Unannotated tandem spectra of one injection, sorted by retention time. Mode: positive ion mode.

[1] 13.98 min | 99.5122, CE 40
55.0544,59
57.0450,57
58.0655,100
59.0604,54
71.9829,43
72.0447,67
83.0856,61

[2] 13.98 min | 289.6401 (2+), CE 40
53.1796,23
124.0867,100
150.2669,30
201.7521,26
425.2611,29
531.8680,29

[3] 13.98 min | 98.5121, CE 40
56.0497,21
57.0450,100
57.0531,34
72.0445,21

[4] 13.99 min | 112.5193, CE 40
89.0020,58
98.0072,100
99.0061,22
107.0124,25

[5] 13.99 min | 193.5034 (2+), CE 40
58.0655,14
84.9377,15
102.9480,66
114.9476,9
120.9587,11
125.9642,66
132.9587,9
135.0437,46
143.9747,41
155.9741,100
178.9903,18
218.1737,10
264.4424,9
316.0650,9

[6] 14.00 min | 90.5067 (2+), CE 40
50.4069,47
50.9821,44
61.2291,48
62.9794,46
67.1993,53
72.0807,51
79.5555,47
84.8902,47
92.0753,100
108.3965,46

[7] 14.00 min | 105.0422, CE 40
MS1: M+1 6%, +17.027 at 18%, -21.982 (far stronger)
58.0653,9
64.0159,100
102.9987,6
105.0449,83

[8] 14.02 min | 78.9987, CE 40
50.2159,11
52.0186,100
60.0448,48
62.0939,11
76.6304,12

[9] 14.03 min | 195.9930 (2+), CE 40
51.9404,51
67.9350,37
68.9429,32
95.0491,59
102.9480,63
103.9557,28
125.9640,58
126.9723,30
143.9747,44
144.9825,36
149.9614,65
155.9741,100
167.9720,28
178.9907,41

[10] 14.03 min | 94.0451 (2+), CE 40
54.0343,12
59.5213,15
63.6219,3
67.0545,4
68.0496,4
68.5265,4
71.0290,100
71.5298,7
80.0344,34
80.5349,4
82.5372,7
82.9473,3
96.0440,6
118.0339,3

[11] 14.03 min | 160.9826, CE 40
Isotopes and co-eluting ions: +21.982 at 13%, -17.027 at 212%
54.7815,79
67.2095,71
96.1628,70
132.9900,68
133.4548,100

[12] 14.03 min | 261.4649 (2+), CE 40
58.5884,41
58.8180,42
87.4789,50
107.7072,40
110.3065,46
155.9749,100
168.9799,40
236.7564,41
343.8448,46
375.8178,47

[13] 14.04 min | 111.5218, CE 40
88.0041,57
89.0018,9
97.0096,100
98.0071,51
106.0146,8
107.0123,6

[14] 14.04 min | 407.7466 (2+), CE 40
71.0728,17
86.0966,100
98.9841,15
124.9996,43
140.9843,14
163.0161,14
174.9904,14
184.0735,68
189.0051,14
222.6983,12
264.2694,18
304.1047,13
452.5731,14
478.3270,81

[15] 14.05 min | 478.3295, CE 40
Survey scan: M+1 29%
77.9098,18
86.0964,100
92.0827,37
107.9079,20
132.1722,22
199.7865,24
288.1343,22
345.6729,20
361.7278,23
451.4572,23
478.3335,96

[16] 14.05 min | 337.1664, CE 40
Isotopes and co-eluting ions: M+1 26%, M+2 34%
50.9411,86
123.9714,67
203.2480,77
226.0540,80
240.8114,100
241.0793,83

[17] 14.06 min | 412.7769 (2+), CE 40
58.1747,12
71.0728,11
86.0966,68
93.2561,9
124.9998,14
139.8943,10
163.0135,12
220.2223,10
297.7065,11
318.8026,10
319.1938,33
337.2047,100
338.2069,12
506.3606,58

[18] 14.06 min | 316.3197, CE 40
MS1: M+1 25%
90.0430,73
133.9993,77
204.2629,77
316.3218,100

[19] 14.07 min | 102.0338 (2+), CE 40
56.9651,5
59.0607,18
60.0448,100
61.0399,9
61.0481,5
76.5152,3

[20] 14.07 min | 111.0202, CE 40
55.9259,4
62.9922,4
87.0040,37
88.0043,60
92.0838,7
97.0095,100
98.0069,20
106.0151,10

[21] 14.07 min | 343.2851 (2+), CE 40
60.0810,15
63.6402,12
67.5387,11
82.0651,26
86.0964,25
92.0825,13
125.0002,19
184.0731,100
264.2695,60
265.9260,11
292.5580,12
372.5117,11
448.3436,11
680.7916,17

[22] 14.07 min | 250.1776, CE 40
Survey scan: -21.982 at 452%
56.1089,82
61.3540,85
68.1705,81
73.4187,80
77.4505,91
100.3015,100
115.5449,80
150.5957,81

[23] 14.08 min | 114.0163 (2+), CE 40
59.5215,9
71.0291,100
74.0602,9
80.0344,60
82.5374,20
90.0008,55
91.0008,26
92.0762,9
99.0059,62
100.0059,32
119.9573,16
121.9572,9
121.9662,28
137.9675,10

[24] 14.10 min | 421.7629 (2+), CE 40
71.0730,29
85.0285,13
86.0963,100
98.9841,9
124.9996,33
140.9847,9
163.0150,25
169.0146,9
174.9893,9
184.0733,33
189.0050,26
335.1661,15
506.3636,64
507.3670,11

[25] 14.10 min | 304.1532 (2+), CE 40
63.4461,83
80.7047,80
114.1829,94
156.3230,82
172.3633,93
196.3594,88
275.0087,92
323.0444,96
323.7001,96
353.0576,100
414.4453,100

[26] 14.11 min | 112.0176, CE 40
65.9815,8
78.9175,8
88.0041,58
89.0018,56
97.0096,85
98.0071,100
106.0146,11
107.0119,14

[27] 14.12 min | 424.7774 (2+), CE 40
71.0731,9
81.0698,10
86.0966,79
124.9997,37
163.0158,10
343.1948,100
344.1964,11
354.7340,9
361.2035,13
506.3619,64
556.7384,9
627.3060,10
701.4125,11
798.0377,10

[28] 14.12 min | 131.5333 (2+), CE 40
87.0040,5
88.0043,60
89.0021,15
97.0096,100
98.0072,26
99.5121,23
100.5099,6
106.0146,16
108.5175,13
115.9638,22
116.9720,9
117.9594,5
133.9745,14
138.9798,5

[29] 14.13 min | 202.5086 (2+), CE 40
51.9702,71
88.2980,68
98.1204,72
102.9479,77
116.8806,68
125.9629,100
143.9749,81
166.5911,67
204.1075,72
327.4179,93
369.2875,82
383.1476,84

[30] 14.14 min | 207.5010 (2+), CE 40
56.9651,3
68.9428,6
84.9597,100
102.9704,22
115.9643,5
120.9812,4
125.9863,3
133.9744,3
143.9974,12
153.9595,4
155.9744,9
244.4950,3
384.7035,3
388.7121,3

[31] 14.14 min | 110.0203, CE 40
71.9402,4
72.9371,6
74.9976,19
84.0027,4
87.0040,100
88.0040,31
89.9741,3
96.0095,30
97.0096,35
106.0155,3

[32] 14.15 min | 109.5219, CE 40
71.9402,6
72.9371,7
74.9977,21
84.0028,14
86.0062,8
87.0040,100
90.9477,2
96.0095,28
98.0137,5

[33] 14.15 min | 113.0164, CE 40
89.0021,55
90.0007,22
98.0070,100
99.0064,45
107.0125,15

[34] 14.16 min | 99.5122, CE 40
50.0567,91
58.0655,100
67.0366,77
67.9942,87

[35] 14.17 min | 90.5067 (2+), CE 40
56.1989,93
80.6725,89
121.8447,100
132.3508,84
133.1548,90
136.7043,80

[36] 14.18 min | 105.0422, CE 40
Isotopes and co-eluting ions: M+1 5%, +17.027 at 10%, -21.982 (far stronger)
58.0653,15
60.0810,16
61.0400,8
64.0159,100
105.0448,95

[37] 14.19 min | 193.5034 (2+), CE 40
58.0651,14
84.9375,19
102.9482,63
107.0491,16
120.9580,13
125.9642,75
132.9585,10
135.0436,78
143.9741,22
155.9747,100
178.9910,18
204.7752,10
215.0886,10
282.4955,11

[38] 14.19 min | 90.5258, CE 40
53.8019,100
54.3755,77
81.8677,72

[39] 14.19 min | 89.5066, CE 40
52.9059,74
56.7696,81
72.0445,98
72.7457,84
74.6165,81
74.8619,89
78.6322,100
82.8696,80

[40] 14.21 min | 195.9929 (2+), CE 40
51.9402,41
67.9351,37
68.9429,41
85.9454,26
102.9483,59
103.9562,34
113.9640,26
125.9641,52
143.9747,47
144.9821,28
149.9621,34
153.9587,27
155.9744,100
178.9909,26

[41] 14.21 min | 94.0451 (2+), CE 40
54.0343,20
59.5213,6
62.0239,4
62.4040,4
68.5265,10
71.0291,100
71.5298,8
72.0280,5
80.0345,39
82.5374,8
84.6675,4
92.0835,11
96.0448,4
100.0249,5

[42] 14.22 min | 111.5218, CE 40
86.8788,6
88.0040,75
89.0021,33
97.0095,100
98.0072,55
106.0146,11

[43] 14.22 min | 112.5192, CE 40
88.8781,4
89.0021,57
98.0071,100
99.0060,9
107.0124,8

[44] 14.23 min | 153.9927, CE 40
71.9404,28
72.9370,50
90.0006,100
90.9476,46
91.0007,46
92.0829,36
99.0058,64
100.0057,52
110.0716,7
113.0166,9
113.9634,29
119.9566,30
121.9570,8
131.9740,34

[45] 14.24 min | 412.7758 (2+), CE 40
65.1877,13
72.0689,13
79.5277,13
86.0967,98
124.9998,53
153.3921,14
163.0151,20
184.0735,15
235.0746,14
319.1962,22
337.2050,100
338.2060,21
365.1808,13
506.3600,84

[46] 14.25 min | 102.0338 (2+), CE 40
56.9651,3
59.0606,19
60.0447,100
61.0399,10
61.0479,5

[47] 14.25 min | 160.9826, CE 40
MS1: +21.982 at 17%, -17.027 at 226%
54.3472,18
73.2323,20
92.0762,100
132.4876,22

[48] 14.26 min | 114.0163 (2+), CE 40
71.0290,100
71.5296,9
74.0601,15
80.0345,47
90.0008,36
91.0009,41
92.0752,14
99.0062,57
100.0059,43
102.5083,11
108.0115,9
119.9574,24
121.9661,22
123.9644,9

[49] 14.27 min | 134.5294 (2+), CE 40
90.0007,53
91.0007,33
99.0059,100
100.0057,56
101.5086,28
102.5086,18
108.0110,9
109.0109,9
110.5139,10
111.5139,9
119.9573,19
121.9570,12
137.9673,14
139.9671,9

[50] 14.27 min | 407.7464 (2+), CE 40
71.0731,12
71.0856,10
71.3758,10
86.0965,100
98.8641,10
124.9997,19
163.0143,15
169.2679,9
184.0734,34
219.5729,10
410.9718,11
478.3266,50

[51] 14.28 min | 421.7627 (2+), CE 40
71.0730,27
71.0856,8
86.0965,100
95.0852,7
98.9838,8
124.9999,37
140.9855,7
161.0102,8
163.0153,25
174.9901,11
184.0733,30
189.0052,35
506.3623,58
507.3619,12

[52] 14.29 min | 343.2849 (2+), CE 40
50.2902,13
82.0651,15
86.0963,29
105.0336,22
124.9993,33
127.3814,14
163.0766,14
183.9540,15
184.0731,100
207.1914,15
264.2683,27
539.6644,16

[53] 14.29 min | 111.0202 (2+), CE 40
65.7253,6
87.0040,39
88.0041,67
89.0018,11
97.0095,100
98.0073,31
106.0149,10
115.9639,35
116.9722,10
121.9513,6
133.9745,20
158.4517,5
189.7422,5
207.1423,5

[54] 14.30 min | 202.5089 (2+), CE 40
55.9140,77
56.5648,90
92.5770,85
124.1715,98
155.9751,100
187.9403,83
199.0779,77
377.2235,100
403.8696,91

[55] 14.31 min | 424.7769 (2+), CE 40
83.8732,8
86.0964,70
92.0821,8
124.9996,12
163.0151,13
180.1539,10
184.0734,9
188.5410,8
343.1955,100
344.1963,10
384.5409,11
391.2708,9
506.3609,43
799.2125,9

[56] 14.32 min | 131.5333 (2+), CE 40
88.0043,60
89.0021,16
97.0095,100
97.5113,5
98.0072,26
99.5120,23
100.5100,6
106.0146,14
108.5174,13
115.9638,22
116.9720,7
117.9594,4
133.9745,15
138.9798,4

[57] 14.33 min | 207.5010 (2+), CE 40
56.9652,6
68.9429,10
84.9597,100
102.9704,18
115.9643,11
116.9711,3
120.9808,4
125.9869,4
133.9751,11
143.9967,6
153.9590,4
155.9751,6
202.8329,3
400.7113,4

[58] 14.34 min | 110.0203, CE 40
53.0283,4
56.9755,4
72.9372,6
74.9978,18
84.0031,5
87.0040,100
88.0043,40
92.0766,11
96.0095,23
97.0095,58
106.0146,6

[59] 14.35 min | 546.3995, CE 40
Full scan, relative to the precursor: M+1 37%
71.0855,93
89.0598,100
199.0270,75
310.2963,75

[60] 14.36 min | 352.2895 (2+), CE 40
59.2165,13
59.2900,13
86.0966,24
116.3026,14
130.5106,14
148.0874,34
184.0735,84
205.7412,15
230.1414,100
312.7718,16

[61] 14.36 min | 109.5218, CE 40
71.9405,6
72.9372,6
74.9978,23
77.9988,5
84.0029,12
86.0066,6
87.0039,100
96.0094,24
98.0134,5

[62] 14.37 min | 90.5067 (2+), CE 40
68.6590,78
120.5209,94
161.6637,83
177.5393,100

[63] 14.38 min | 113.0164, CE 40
70.9545,9
89.0021,81
90.0005,16
98.0072,100
99.0060,39
107.0124,22

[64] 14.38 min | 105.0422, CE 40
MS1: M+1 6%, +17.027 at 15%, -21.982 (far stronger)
50.0299,6
58.0653,14
64.0159,100
72.8837,6
105.0448,59

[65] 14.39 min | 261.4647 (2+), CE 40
67.8124,49
92.0938,54
104.9578,54
109.7954,57
126.3729,47
155.9740,100
419.6184,61
455.7494,63

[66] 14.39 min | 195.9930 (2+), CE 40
67.9350,31
68.9429,45
85.9454,25
95.0492,27
102.9482,61
103.9557,16
113.9639,17
125.9637,54
126.9720,26
131.9510,21
143.9747,42
149.9620,44
155.9743,100
178.9909,39

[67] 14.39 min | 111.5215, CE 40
51.0668,5
88.0043,65
89.0021,26
97.0095,100
98.0071,56
106.0151,8
107.0123,10

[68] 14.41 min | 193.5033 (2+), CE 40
60.5040,16
66.6913,16
82.1170,17
84.9374,24
102.9479,95
125.9648,92
131.2828,14
135.0442,100
143.9747,87
155.9743,98
178.9900,33
200.1932,17

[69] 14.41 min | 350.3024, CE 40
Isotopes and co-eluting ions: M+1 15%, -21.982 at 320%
57.0700,62
57.9653,47
90.0995,39
111.0707,42
131.0791,39
340.2698,49
350.2997,100

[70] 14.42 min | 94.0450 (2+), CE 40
51.3384,7
54.0341,35
55.8744,6
57.7472,7
59.5213,9
68.0495,6
68.5267,8
71.0291,100
71.5296,13
72.0279,9
80.0344,47
82.5371,9
103.1195,6
159.4989,6

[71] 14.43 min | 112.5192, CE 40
89.0021,90
90.0008,15
98.0072,100
99.0060,25
107.0127,15

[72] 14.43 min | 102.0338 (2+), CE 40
56.9651,2
59.0606,19
60.0447,100
61.0399,8
61.0479,5

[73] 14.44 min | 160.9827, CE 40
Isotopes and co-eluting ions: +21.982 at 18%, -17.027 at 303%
59.0901,92
121.0743,100

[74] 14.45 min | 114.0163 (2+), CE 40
59.5215,13
71.0291,100
74.0603,13
80.0346,55
82.5371,13
83.0605,19
90.0007,65
91.0008,45
92.0760,35
99.0061,73
100.0058,46
119.9573,19
121.9663,36
137.9674,13

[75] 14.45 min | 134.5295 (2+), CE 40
90.0008,48
91.0005,32
99.0059,100
99.5074,7
100.0058,55
101.5085,26
102.5084,15
108.0113,13
110.5141,10
119.9572,18
120.9645,7
121.9565,12
137.9675,16
139.9672,8

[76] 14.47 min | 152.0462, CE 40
78.9988,6
88.0041,77
89.0018,21
97.0096,100
98.0072,23
100.0142,4
106.0146,10
111.0202,11
115.9638,23
116.9719,10
117.9595,5
133.9745,17
135.9698,4
138.9799,5

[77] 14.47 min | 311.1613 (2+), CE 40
57.0703,100
67.0543,18
71.0856,49
81.0701,46
86.0963,17
95.0856,48
185.9456,19
213.9405,51
215.9368,22
215.9574,68
217.9519,35
240.0999,31
271.9828,83
273.9788,47

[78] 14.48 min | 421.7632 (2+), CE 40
71.0731,21
71.0856,8
86.0963,100
95.0856,7
98.9837,8
124.9997,29
131.0000,9
142.9998,8
163.0146,22
174.9901,10
184.0733,25
189.0051,33
506.3607,64
507.3633,12

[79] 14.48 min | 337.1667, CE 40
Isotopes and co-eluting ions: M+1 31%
63.8105,70
70.6657,100
143.5188,78
186.9554,78
202.3571,67
211.6968,81

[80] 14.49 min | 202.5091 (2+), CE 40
57.1592,89
96.1913,83
98.9616,100
98.9678,88
102.2160,81
104.7510,82
161.4342,86
164.3568,90
167.7533,95
167.7920,86
225.0761,90
325.8156,100

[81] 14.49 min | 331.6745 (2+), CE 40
57.0701,29
71.0856,8
85.1010,9
86.0963,50
102.0912,17
124.9995,50
130.9996,6
174.9903,15
181.0255,22
184.0734,15
189.0061,8
240.0996,100
256.0246,7
258.0027,7

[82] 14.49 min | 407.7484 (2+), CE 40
71.0851,15
86.0964,100
93.0364,17
95.0856,18
107.3691,12
125.0002,15
155.6561,12
163.0150,17
184.0739,82
259.1359,14
267.6098,15
478.3267,62
541.6204,15
587.0877,13

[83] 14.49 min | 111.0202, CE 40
57.9265,4
75.0765,4
87.0040,22
88.0041,55
89.0020,17
97.0096,100
98.0070,27

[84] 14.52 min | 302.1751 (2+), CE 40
62.1617,75
71.0315,78
74.9310,86
99.8438,74
110.1252,94
163.1325,100
188.6519,82
453.2000,79

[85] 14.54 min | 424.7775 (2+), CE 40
62.4862,12
69.0702,13
71.0727,17
74.4965,14
86.0964,81
124.9996,20
163.0151,28
343.1933,100
436.3176,12
474.9266,13
506.3599,66
523.0286,13
563.7752,14
777.4047,14

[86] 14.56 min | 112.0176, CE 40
61.9722,12
70.9721,12
88.0041,57
89.0021,68
97.0095,100
98.0073,95

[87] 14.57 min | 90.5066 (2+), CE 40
74.1655,99
74.9219,93
102.3319,100
130.5076,94
133.0998,97

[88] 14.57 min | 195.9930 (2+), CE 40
51.9404,38
68.9428,54
83.9297,15
85.9453,16
95.0492,15
102.9484,61
125.9637,45
143.9748,39
144.9822,16
149.9614,17
155.9745,100
167.9722,18
172.9772,17
178.9908,33

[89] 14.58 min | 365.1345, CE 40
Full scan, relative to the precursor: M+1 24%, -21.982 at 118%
76.1005,5
143.1857,5
149.0221,5
184.0737,5
225.7794,5
352.7901,6
365.1364,100

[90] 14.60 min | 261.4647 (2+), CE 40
72.3270,79
77.2990,82
82.3523,80
128.9183,84
130.5603,95
145.5763,84
240.4272,100

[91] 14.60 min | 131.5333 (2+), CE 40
88.0040,58
89.0018,15
97.0095,100
97.5115,6
98.0072,28
99.5121,23
100.5100,7
106.0146,15
108.5175,12
109.5151,4
115.9638,21
116.9719,8
117.9594,5
133.9744,16

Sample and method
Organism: Canis lupus familiaris
MS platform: Thermo Q Exactive Orbitrap
Material: serum
Sample: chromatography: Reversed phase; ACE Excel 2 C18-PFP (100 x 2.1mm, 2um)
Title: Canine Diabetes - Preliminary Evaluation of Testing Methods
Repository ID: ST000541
